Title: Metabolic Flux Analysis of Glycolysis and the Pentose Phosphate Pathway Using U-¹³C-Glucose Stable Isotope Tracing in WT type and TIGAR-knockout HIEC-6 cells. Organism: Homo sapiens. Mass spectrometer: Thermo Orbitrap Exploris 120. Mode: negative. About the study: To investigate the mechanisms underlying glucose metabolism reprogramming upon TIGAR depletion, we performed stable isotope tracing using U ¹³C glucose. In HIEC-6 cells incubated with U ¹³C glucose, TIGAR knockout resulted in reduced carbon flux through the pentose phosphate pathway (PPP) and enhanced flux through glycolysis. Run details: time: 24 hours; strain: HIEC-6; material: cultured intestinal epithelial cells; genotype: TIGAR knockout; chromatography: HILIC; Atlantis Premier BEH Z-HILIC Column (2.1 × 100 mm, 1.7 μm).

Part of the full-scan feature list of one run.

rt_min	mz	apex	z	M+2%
5.81	179.892	3.2e5	-	-
5.81	362.952	2.8e5	-	-
5.81	344.006	2.7e5	-	-
5.81	582.859	2.0e5	-	-
5.82	210.029	1.5e6	1	-
5.82	265.043	1.5e6	-	-
5.82	194.947	1.5e6	-	-
5.82	308.005	4.1e5	-	-
5.82	192.018	3.7e5	-	-
5.82	309.954	3.7e5	-	-
5.82	193.026	3.4e5	1	-
5.82	130.087	3.4e5	-	-
5.82	217.083	2.8e5	-	-
5.82	363.925	2.6e5	-	-
5.82	120.032	2.5e5	-	-
5.82	519.041	2.5e5	-	-
5.82	427.964	2.4e5	-	-
5.82	363.964	2.3e5	-	-
5.82	158.939	1.1e6	-	-
5.82	117.929	7.4e5	-	-
5.82	191.020	5.8e5	1	-
5.82	421.064	5.5e5	-	-
5.82	210.008	3.0e5	-	-
5.82	120.981	2.6e5	-	-
5.82	541.023	2.3e5	-	-
5.82	362.973	2.3e5	-	-
5.82	358.948	2.2e5	-	-
5.82	265.948	2.2e5	-	-
5.82	289.995	2.1e5	-	-
5.82	232.010	2.1e5	-	-
5.83	256.862	5.0e5	-	-
5.83	99.926	3.0e5	-	-
5.84	296.829	5.0e5	-	-
5.84	275.872	3.6e5	1	-
5.84	176.895	2.9e5	-	-
5.85	274.872	2.0e6	-	-
5.85	352.850	2.4e5	-	-
5.85	356.787	2.3e5	1	-
5.85	191.984	6.7e5	-	-
5.85	216.856	4.5e5	-	-
5.85	215.859	2.7e5	-	-
5.85	372.808	2.4e5	-	-
5.85	200.851	2.1e5	-	-
5.86	445.053	1.1e6	1	-
5.86	317.779	3.0e5	-	-
5.86	218.858	3.0e5	-	-
5.86	277.821	2.3e5	-	-
5.87	136.892	1.5e6	-	-
5.87	199.851	9.4e5	-	-
5.87	292.837	8.0e5	-	-
5.87	158.939	7.9e5	-	-
5.87	200.851	2.2e5	-	-
5.87	112.052	2.3e5	-	-
5.88	192.911	5.2e5	-	-
5.88	117.929	1.0e6	-	-
5.88	316.779	7.9e5	-	-
5.88	276.821	7.8e5	-	-
5.88	176.895	4.4e5	-	-
5.89	130.023	1.1e6	-	-
5.89	178.885	1.0e6	-	-
5.89	141.017	7.2e5	-	-
5.89	88.040	4.2e5	-	-
5.89	132.029	2.6e5	-	-
5.89	165.019	2.5e5	-	-
5.89	178.844	2.5e5	-	-
5.89	175.016	7.1e5	-	-
5.89	129.019	8.9e5	-	-
5.89	133.033	7.2e5	-	-
5.89	265.043	5.1e5	-	-
5.90	154.966	4.5e5	-	-
5.90	395.982	4.4e5	-	-
5.90	178.026	3.5e5	1	-
5.90	111.009	3.0e5	-	-
5.90	114.019	2.5e5	-	-
5.90	86.033	2.0e6	-	-
5.90	130.023	2.0e6	-	-
5.90	85.029	9.8e5	-	-
5.90	296.057	7.6e5	-	-
5.90	88.040	7.5e5	-	-
5.90	87.036	7.2e5	-	-
5.90	131.026	4.6e5	-	-
5.90	173.009	4.4e5	1	-
5.90	89.043	4.3e5	-	-
5.90	177.023	4.2e5	-	-
5.90	134.036	2.2e5	-	-
5.91	112.012	5.5e5	-	-
5.91	115.022	2.3e5	-	-
5.91	176.019	2.2e5	-	-
5.91	191.984	6.6e5	-	-
5.91	71.014	2.8e5	-	-
5.91	115.004	2.7e5	-	-
5.92	141.017	7.6e5	-	-
5.92	99.926	3.2e5	-	-
5.94	158.939	7.6e5	-	-
5.94	78.959	2.0e6	-	-
5.94	117.929	1.3e6	-	-
5.94	114.934	6.2e5	-	-
5.94	238.969	2.2e5	-	-
5.94	138.971	2.2e5	-	-
5.95	141.017	8.8e5	-	-
